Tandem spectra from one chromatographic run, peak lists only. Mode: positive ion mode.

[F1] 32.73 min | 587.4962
569.588 → 999
570.487 → 749
529.450 → 358
542.357 → 298
501.965 → 268
524.451 → 203
552.297 → 190
527.506 → 180
544.418 → 177
502.958 → 153
417.353 → 146
513.123 → 131
511.394 → 124
341.343 → 122

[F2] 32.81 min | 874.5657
856.688 → 999
689.617 → 941
787.532 → 575
678.471 → 260
746.613 → 232
524.448 → 202
838.538 → 161
760.557 → 152
815.448 → 109
776.624 → 105
814.621 → 104
842.647 → 103
857.743 → 100
820.422 → 94

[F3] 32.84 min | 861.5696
592.210 → 999
861.564 → 316
843.525 → 199
648.306 → 173
498.170 → 114
818.507 → 80
802.527 → 63
774.455 → 60
676.518 → 49
720.537 → 44

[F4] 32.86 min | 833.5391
648.264 → 999
592.257 → 991
704.466 → 388
815.459 → 165
746.535 → 135
790.513 → 133
703.448 → 115
774.629 → 113
649.576 → 107
747.721 → 106
735.586 → 100
692.480 → 77
816.669 → 66
789.332 → 44

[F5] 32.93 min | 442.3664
424.205 → 999
369.208 → 532
425.463 → 461
312.318 → 416
313.132 → 402
397.266 → 393
337.280 → 333
358.069 → 244
396.460 → 239
382.353 → 221
283.299 → 191
357.132 → 185
359.936 → 169
379.213 → 164

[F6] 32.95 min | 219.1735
163.071 → 999
201.071 → 308
191.239 → 175
140.965 → 66
176.981 → 64
107.102 → 40

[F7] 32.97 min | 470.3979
453.437 → 999
452.467 → 853
384.982 → 400
251.216 → 337
252.051 → 311
410.182 → 299
362.137 → 284
426.132 → 266
386.012 → 241
270.288 → 236
412.309 → 208
416.385 → 164
425.332 → 141
217.196 → 122

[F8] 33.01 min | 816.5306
798.523 → 999
675.543 → 150
757.581 → 131
342.083 → 111
780.534 → 91
773.536 → 87
631.649 → 79
639.568 → 72
729.401 → 67
657.541 → 51
755.580 → 50

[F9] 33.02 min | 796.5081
184.073 → 999
364.260 → 881
266.284 → 452
613.478 → 220
655.490 → 68
796.505 → 50
315.195 → 43

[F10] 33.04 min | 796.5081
737.382 → 999
778.484 → 899
364.213 → 839
655.563 → 379
753.430 → 197
598.425 → 172
760.494 → 165
184.077 → 135
613.558 → 131
266.254 → 130
433.357 → 128
420.364 → 94
562.324 → 85
438.310 → 76

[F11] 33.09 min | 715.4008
715.403 → 999
603.277 → 971
659.340 → 255
547.215 → 219

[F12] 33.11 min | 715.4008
715.411 → 999
659.367 → 651
603.271 → 82

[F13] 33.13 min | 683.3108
666.364 → 999
665.474 → 278
638.117 → 94

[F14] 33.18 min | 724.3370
625.570 → 999
706.554 → 438
626.604 → 380
583.512 → 174
705.508 → 92
696.420 → 88
603.838 → 83
661.429 → 78
359.233 → 75
668.227 → 72
638.576 → 70
335.285 → 68
686.878 → 67
715.021 → 64

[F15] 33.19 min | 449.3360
431.303 → 999
235.079 → 791
431.394 → 552
109.101 → 544
95.086 → 520
128.953 → 501
333.315 → 406
220.081 → 393
355.035 → 380
184.239 → 357
307.050 → 338

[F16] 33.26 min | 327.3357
250.955 → 999
281.253 → 249
309.207 → 232
174.897 → 102
267.112 → 88
259.230 → 50
253.188 → 49
269.224 → 44
271.243 → 41

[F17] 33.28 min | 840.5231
184.073 → 999
207.997 → 284
167.979 → 228
120.966 → 153
699.510 → 148
421.208 → 113
341.304 → 106
681.506 → 80
124.999 → 52
95.085 → 49
482.260 → 46
124.937 → 43

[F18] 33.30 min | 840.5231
822.504 → 999
655.576 → 234
797.604 → 183
699.608 → 181
804.535 → 118
753.557 → 109
681.602 → 84
633.684 → 72
482.309 → 68
522.475 → 58
779.436 → 55
717.636 → 51
742.682 → 49
622.349 → 42

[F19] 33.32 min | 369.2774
327.059 → 999
351.270 → 772
281.135 → 562
313.125 → 394
267.262 → 347
323.235 → 202
259.314 → 200
352.227 → 195
369.274 → 186
309.261 → 186
233.255 → 181
257.323 → 151
147.133 → 139
273.325 → 123

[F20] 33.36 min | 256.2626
238.281 → 999
239.139 → 262
144.140 → 199
88.115 → 158
130.082 → 156
121.102 → 126
177.057 → 114
241.248 → 100
213.980 → 92
166.174 → 90
220.174 → 83
183.085 → 81
221.029 → 68
173.093 → 64

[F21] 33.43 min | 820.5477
183.975 → 999
761.413 → 514
802.584 → 393
679.566 → 372
777.491 → 330
820.546 → 303
697.608 → 88
637.584 → 66
788.622 → 49
602.472 → 44
762.110 → 42

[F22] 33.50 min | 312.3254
295.297 → 999
294.268 → 841
267.206 → 271
226.755 → 157
252.249 → 130
223.179 → 103
123.018 → 93
242.189 → 88
185.036 → 83
99.126 → 77
214.257 → 74
293.275 → 72
224.069 → 71
192.189 → 71

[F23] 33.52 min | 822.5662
805.533 → 999
780.554 → 150
682.655 → 146
700.612 → 90
787.553 → 88
184.077 → 59
806.311 → 42

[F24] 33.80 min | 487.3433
470.329 → 999
469.366 → 713
348.301 → 349
404.265 → 242
471.302 → 135
386.265 → 91
208.057 → 61
206.009 → 52

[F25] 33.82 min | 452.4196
407.339 → 999
435.320 → 939
434.368 → 845
394.439 → 319
406.236 → 268
367.194 → 246
350.247 → 237
317.267 → 205
232.236 → 201
380.383 → 194
363.202 → 193
206.087 → 158
351.200 → 117
335.927 → 102

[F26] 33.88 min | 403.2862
386.248 → 999
320.165 → 538
206.006 → 249
170.039 → 112

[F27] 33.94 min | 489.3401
471.358 → 999
472.324 → 781
470.383 → 286
348.334 → 267
406.290 → 184
349.301 → 144
405.317 → 91
388.276 → 63
473.323 → 56
208.033 → 53
210.114 → 48

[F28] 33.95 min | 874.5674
184.073 → 999
227.200 → 386
171.138 → 188
207.997 → 175
689.505 → 167
228.204 → 80
120.966 → 65
486.144 → 52
228.927 → 51
249.774 → 49
199.166 → 48
376.905 → 48
562.123 → 46
401.311 → 45

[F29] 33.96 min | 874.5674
856.525 → 999
689.538 → 333
787.587 → 167
227.209 → 80
678.494 → 52
816.469 → 41
524.391 → 40

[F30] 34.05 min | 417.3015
400.289 → 999
334.229 → 475
206.027 → 241
170.062 → 86
278.293 → 41

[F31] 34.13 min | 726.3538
627.503 → 999
628.532 → 518
605.524 → 198
709.699 → 54
392.355 → 51
665.581 → 49
708.386 → 48
641.373 → 47
707.535 → 46
606.627 → 42
585.577 → 41

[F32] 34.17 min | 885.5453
341.304 → 999
341.247 → 989
798.508 → 631
285.220 → 548
184.073 → 404
625.517 → 370
267.209 → 199
243.210 → 184
257.226 → 137
359.255 → 105
185.131 → 95
157.100 → 87
185.077 → 83
842.476 → 79

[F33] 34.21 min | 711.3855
693.412 → 999
612.667 → 690
199.135 → 563
613.494 → 422
702.530 → 391
397.199 → 320
591.814 → 315
515.005 → 303
655.260 → 242
701.858 → 237
652.368 → 237
311.128 → 227
590.559 → 217
651.409 → 201

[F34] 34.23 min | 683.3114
666.143 → 999
399.269 → 94
664.699 → 48
623.405 → 46
638.278 → 41

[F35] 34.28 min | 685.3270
429.980 → 999
429.115 → 592
667.397 → 243
666.518 → 130
668.201 → 129
342.104 → 122
599.695 → 113
639.432 → 111
355.184 → 98
284.265 → 96
565.737 → 95
592.329 → 92
629.425 → 83
327.241 → 82

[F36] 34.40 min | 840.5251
184.073 → 999
207.997 → 303
341.304 → 237
781.424 → 100
227.200 → 96
681.505 → 74
366.241 → 71
633.580 → 68
120.966 → 61
155.010 → 60
199.168 → 54
699.520 → 49
655.562 → 48
255.230 → 47

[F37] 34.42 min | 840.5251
822.520 → 999
781.559 → 336
699.575 → 188
804.601 → 112
655.676 → 91
753.527 → 89
797.510 → 77
633.571 → 67
500.255 → 56
681.638 → 55
184.074 → 52
482.289 → 52
207.968 → 50
742.661 → 48

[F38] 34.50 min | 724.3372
625.583 → 999
706.483 → 260
626.616 → 180
647.566 → 100
583.618 → 92
683.380 → 92
638.986 → 75
679.609 → 63
341.309 → 50
665.436 → 47
646.908 → 47
443.362 → 44
619.492 → 43

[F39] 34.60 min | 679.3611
662.447 → 999
661.567 → 835
619.106 → 252
479.749 → 234
660.522 → 209
551.467 → 195
621.345 → 188
622.629 → 177
504.454 → 175
509.453 → 174
423.200 → 173
465.373 → 152
342.377 → 148
595.152 → 131

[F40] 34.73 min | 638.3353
582.245 → 999
526.182 → 459
621.312 → 210
394.088 → 154
581.241 → 130
393.085 → 126
525.180 → 117
337.023 → 92
338.026 → 62

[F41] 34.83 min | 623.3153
623.320 → 999
567.271 → 215
435.149 → 161
434.145 → 147
511.165 → 81
433.112 → 57
566.291 → 55
510.166 → 48
336.222 → 23
378.052 → 21
337.147 → 18
279.150 → 18
379.082 → 15
272.149 → 15

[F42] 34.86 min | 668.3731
623.316 → 999
511.191 → 260
510.188 → 170
622.314 → 114
567.254 → 108
336.180 → 52
455.128 → 44
454.125 → 43
280.118 → 43
279.114 → 40

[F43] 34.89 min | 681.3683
621.311 → 999
622.356 → 398
341.283 → 222
663.358 → 168
561.465 → 114
371.299 → 73
673.130 → 61
583.434 → 55
183.983 → 55
323.232 → 54
415.189 → 54
438.290 → 46
635.547 → 46
636.663 → 44

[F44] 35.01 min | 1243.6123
622.349 → 999
623.346 → 939
621.467 → 425
511.712 → 97
566.326 → 74

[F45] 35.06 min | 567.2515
567.253 → 999
511.190 → 522
223.051 → 357
378.094 → 310
224.055 → 292
379.097 → 241
455.128 → 240
215.142 → 177
454.122 → 171
377.090 → 164
279.113 → 161
510.185 → 158
280.117 → 146
273.211 → 142

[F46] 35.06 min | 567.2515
511.147 → 999
567.259 → 361
510.268 → 276
337.176 → 96
378.060 → 62
336.293 → 56
377.105 → 52
455.101 → 48
271.185 → 48
454.136 → 46
379.242 → 42
273.156 → 40

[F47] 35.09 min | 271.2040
215.099 → 999
159.146 → 381
201.225 → 113
228.087 → 63
253.201 → 55

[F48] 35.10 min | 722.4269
471.043 → 999
660.538 → 649
342.350 → 642
339.184 → 600
465.439 → 536
681.528 → 431
624.553 → 418
679.611 → 372
581.354 → 364
362.269 → 349
482.163 → 236
649.494 → 173

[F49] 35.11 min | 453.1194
223.052 → 999
397.060 → 377
453.123 → 310
241.063 → 301
159.081 → 86
279.115 → 84
175.016 → 64
297.125 → 61
224.056 → 61
143.086 → 48
205.042 → 47

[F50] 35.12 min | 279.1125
223.054 → 999
215.197 → 191
225.037 → 179
159.035 → 109
148.967 → 60
205.249 → 60

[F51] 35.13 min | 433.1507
377.071 → 999
320.998 → 269
279.070 → 264
244.988 → 160
215.043 → 79
223.025 → 54

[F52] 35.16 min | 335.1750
279.085 → 999
243.133 → 382
271.189 → 346
223.078 → 125
277.186 → 79
281.142 → 78
213.178 → 70
215.134 → 66
305.172 → 41

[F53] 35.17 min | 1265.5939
644.390 → 999
643.277 → 647
645.365 → 435

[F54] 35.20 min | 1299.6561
1281.908 → 999
1259.221 → 515
396.093 → 276
678.905 → 253
1243.554 → 251
1193.339 → 226
798.536 → 214
1238.406 → 196
555.166 → 76
1214.340 → 52

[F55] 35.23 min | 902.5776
815.538 → 999
816.539 → 371
778.800 → 321
505.308 → 147
619.389 → 129
697.547 → 125
874.649 → 113
617.987 → 107
857.736 → 86
805.476 → 65
819.643 → 62
830.948 → 50
884.645 → 45

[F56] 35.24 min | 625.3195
625.321 → 999
436.162 → 207
437.164 → 136
435.159 → 116
148.120 → 41
147.117 → 37
380.098 → 32
434.157 → 31
247.002 → 26
379.096 → 24
149.123 → 18
381.102 → 17
190.166 → 13
323.033 → 12

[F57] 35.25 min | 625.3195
437.158 → 999
436.307 → 974
435.165 → 703
513.395 → 456
569.355 → 442
568.362 → 401
512.126 → 378
339.211 → 264
198.946 → 166
226.130 → 151
419.246 → 104
167.185 → 103
338.203 → 99
159.998 → 99

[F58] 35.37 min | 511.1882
455.115 → 999
454.117 → 246
223.982 → 69
222.993 → 57
225.079 → 52
280.122 → 47
399.095 → 40

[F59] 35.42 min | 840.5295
804.654 → 999
708.446 → 727
402.179 → 502
822.428 → 490
699.609 → 413
524.480 → 375
509.103 → 346
648.633 → 314
738.470 → 294
620.460 → 292
797.492 → 249
487.564 → 231
597.782 → 227
833.904 → 200

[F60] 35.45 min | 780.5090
183.992 → 999
639.613 → 630
762.607 → 253
721.545 → 190
342.145 → 84
496.209 → 68
618.756 → 67
514.346 → 63
524.332 → 47
184.844 → 46
681.541 → 45
724.248 → 41
682.625 → 40

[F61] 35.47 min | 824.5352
806.643 → 999
568.254 → 381
672.532 → 335
683.536 → 321
781.444 → 246
481.220 → 176
389.334 → 151
782.393 → 137
807.485 → 120
480.216 → 108
569.239 → 98
665.526 → 86
767.201 → 86
739.485 → 85

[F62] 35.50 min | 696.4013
599.569 → 999
679.351 → 428
598.958 → 371
622.236 → 321
668.519 → 316
604.363 → 308
412.170 → 302
611.314 → 274
620.524 → 250
426.348 → 247
580.840 → 227
351.280 → 225
593.089 → 201
664.520 → 164

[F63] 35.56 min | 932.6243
621.387 → 999
914.566 → 172
845.518 → 101
847.590 → 89
553.395 → 88
915.583 → 81
873.662 → 76
622.281 → 74
792.385 → 71
618.271 → 69
896.515 → 66
846.644 → 60
771.558 → 59
869.514 → 53

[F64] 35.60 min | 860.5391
184.073 → 999
207.998 → 269
576.229 → 208
185.076 → 191
677.473 → 172
508.277 → 90
120.966 → 90
719.484 → 87
167.979 → 81
675.521 → 75
397.196 → 74
801.468 → 73
773.501 → 52
186.078 → 52

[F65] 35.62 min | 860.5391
842.560 → 999
801.533 → 536
773.462 → 461
675.520 → 448
526.387 → 333
576.223 → 259
508.340 → 223
817.552 → 207
465.158 → 180
653.607 → 131
824.582 → 118
674.426 → 114
816.825 → 97
719.502 → 96

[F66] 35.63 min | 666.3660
621.309 → 999
509.185 → 414
565.246 → 137
335.176 → 105
279.114 → 97
453.122 → 83
271.205 → 80
433.153 → 56
223.051 → 43

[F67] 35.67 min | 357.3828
245.111 → 999
268.937 → 632
339.079 → 594
115.096 → 461
227.045 → 353
272.916 → 310
335.018 → 213
281.829 → 205
298.878 → 201
133.024 → 194
312.147 → 185
340.422 → 169
267.891 → 165
103.891 → 163

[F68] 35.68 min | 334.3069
316.291 → 999
299.310 → 369
271.077 → 320
317.056 → 303
279.059 → 289
112.977 → 195
275.913 → 194
291.234 → 175
236.183 → 164
215.214 → 162
222.281 → 156
173.181 → 154
243.006 → 153
180.167 → 147

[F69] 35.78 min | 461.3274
444.296 → 999
443.349 → 702
322.291 → 347
378.224 → 238
360.263 → 95
208.031 → 80
445.263 → 57
206.004 → 49

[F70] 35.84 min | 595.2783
539.165 → 999
578.195 → 826
239.245 → 284
576.836 → 155
322.012 → 116
523.128 → 100
505.707 → 87
524.060 → 65
538.216 → 61
549.507 → 44
510.109 → 41

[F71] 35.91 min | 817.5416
219.174 → 999
163.111 → 240
184.073 → 159
341.304 → 153
342.306 → 135
142.026 → 118
299.218 → 43
440.895 → 41
514.195 → 41

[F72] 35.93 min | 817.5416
632.277 → 999
576.190 → 474
799.589 → 262
688.239 → 128
781.596 → 101
676.370 → 82
774.523 → 79
658.592 → 72
219.238 → 56
640.600 → 56
621.522 → 51
756.733 → 50
800.516 → 48

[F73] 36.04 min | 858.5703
207.998 → 999
184.073 → 519
673.514 → 328
120.966 → 201
651.534 → 152
110.021 → 51

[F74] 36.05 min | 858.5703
673.537 → 999
771.531 → 500
651.603 → 222
840.544 → 164
208.012 → 104
760.634 → 90
799.589 → 65
822.732 → 54
184.026 → 43
662.467 → 42

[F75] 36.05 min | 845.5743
219.174 → 999
662.481 → 286
184.073 → 160
163.111 → 142
704.495 → 124
721.498 → 103
786.473 → 78
802.469 → 55

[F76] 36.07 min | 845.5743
576.231 → 999
786.445 → 824
827.560 → 757
632.336 → 613
802.342 → 488
721.686 → 223
219.124 → 211
809.498 → 160
704.706 → 133
828.464 → 97
758.656 → 81
722.593 → 70
785.414 → 68
660.593 → 66

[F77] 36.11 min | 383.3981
365.331 → 999
311.226 → 416
323.302 → 202
175.145 → 127
111.085 → 121
301.255 → 106
239.149 → 91
325.371 → 91
142.983 → 84
366.104 → 77
297.091 → 71
339.966 → 65
262.820 → 61
257.075 → 57

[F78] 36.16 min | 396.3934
223.051 → 999
241.062 → 342
159.080 → 133
205.040 → 90
101.060 → 73
128.954 → 67
396.388 → 62
143.086 → 49
123.995 → 47
180.842 → 47
211.054 → 46
211.077 → 45
90.013 → 40

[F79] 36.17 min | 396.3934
223.024 → 999
310.990 → 301
351.396 → 235
298.212 → 189
335.195 → 148
300.230 → 147
370.177 → 140
111.114 → 130
267.315 → 130
186.951 → 125
330.950 → 120
352.040 → 117
149.999 → 115
229.082 → 112

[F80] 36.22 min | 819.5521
634.385 → 999
633.323 → 470
578.249 → 445
577.341 → 373
690.441 → 257
801.599 → 224
776.574 → 195
576.506 → 149
632.469 → 148
783.508 → 143
678.528 → 103
760.551 → 100
689.541 → 100
219.101 → 89

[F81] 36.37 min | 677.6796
659.581 → 999
592.367 → 736
553.494 → 542
340.354 → 520
660.670 → 519
666.523 → 405
589.332 → 394
492.426 → 347
617.333 → 325
521.509 → 287
505.185 → 277
545.565 → 273
643.575 → 265
601.554 → 234

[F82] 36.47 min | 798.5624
739.599 → 999
780.570 → 981
657.603 → 381
184.051 → 208
755.448 → 132
700.649 → 105
738.981 → 105
576.415 → 81
514.295 → 55
711.526 → 53
435.367 → 51
655.331 → 45
532.331 → 44
615.684 → 42

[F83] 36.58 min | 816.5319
184.073 → 999
341.304 → 603
299.201 → 95
519.403 → 94
465.231 → 91
395.307 → 81
207.996 → 72
281.190 → 55
95.085 → 54
485.074 → 51
119.087 → 50
161.095 → 49
271.206 → 48
401.862 → 48

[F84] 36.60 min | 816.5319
798.532 → 999
675.580 → 435
631.459 → 379
780.696 → 344
718.520 → 273
639.673 → 243
773.531 → 206
519.548 → 203
184.122 → 174
642.468 → 167
716.656 → 154
729.697 → 133
784.625 → 132
799.643 → 119

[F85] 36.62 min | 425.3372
407.307 → 999
369.342 → 433
365.200 → 291
368.235 → 219
367.184 → 183
408.285 → 167
340.153 → 155
389.422 → 102
337.208 → 99
267.249 → 95
327.285 → 78
355.322 → 72
311.221 → 67
285.136 → 65

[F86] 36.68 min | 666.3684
621.310 → 999
509.185 → 417
565.247 → 122
335.177 → 100
279.114 → 96
453.122 → 84
271.205 → 76
433.153 → 64
223.052 → 47

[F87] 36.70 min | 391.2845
373.327 → 999
279.040 → 859
294.352 → 605
299.281 → 473
301.293 → 399
149.109 → 363
237.242 → 353
163.174 → 260
275.280 → 260
331.109 → 254
295.113 → 232
146.175 → 227
293.345 → 196
341.344 → 176

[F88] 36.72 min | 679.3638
662.541 → 999
661.505 → 573
591.484 → 300
559.357 → 245
660.660 → 217
199.135 → 173
643.580 → 169
594.006 → 149
491.571 → 147
589.304 → 145
165.937 → 136
192.931 → 131
443.358 → 127
647.287 → 126

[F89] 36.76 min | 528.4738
511.403 → 999
510.492 → 679
483.551 → 337
465.345 → 286
493.362 → 272
470.370 → 242
512.392 → 229
387.338 → 146
519.937 → 143
492.354 → 141
494.750 → 140
496.447 → 129
447.385 → 126
457.734 → 121

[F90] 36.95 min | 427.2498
269.108 → 999
329.094 → 623
260.977 → 543
246.969 → 480
178.911 → 354
287.129 → 233
129.040 → 140
409.352 → 58

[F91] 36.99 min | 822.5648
184.073 → 999
386.168 → 223
604.334 → 150
639.488 → 141
370.173 → 84
681.504 → 76
219.174 → 50
152.006 → 42
663.494 → 40

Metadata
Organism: Mus musculus
Instrument: LTQ Orbitrap Velos
Strain: C57BL/6J
Treatment: wild-type West Nile virus
Time: 1 days
Extract: MPLEx chloroform/methanol, lipid phase
Method: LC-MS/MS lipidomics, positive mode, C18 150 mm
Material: brain cortex
Data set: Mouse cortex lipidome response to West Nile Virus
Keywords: omics, lipidomics, WNV
Accession: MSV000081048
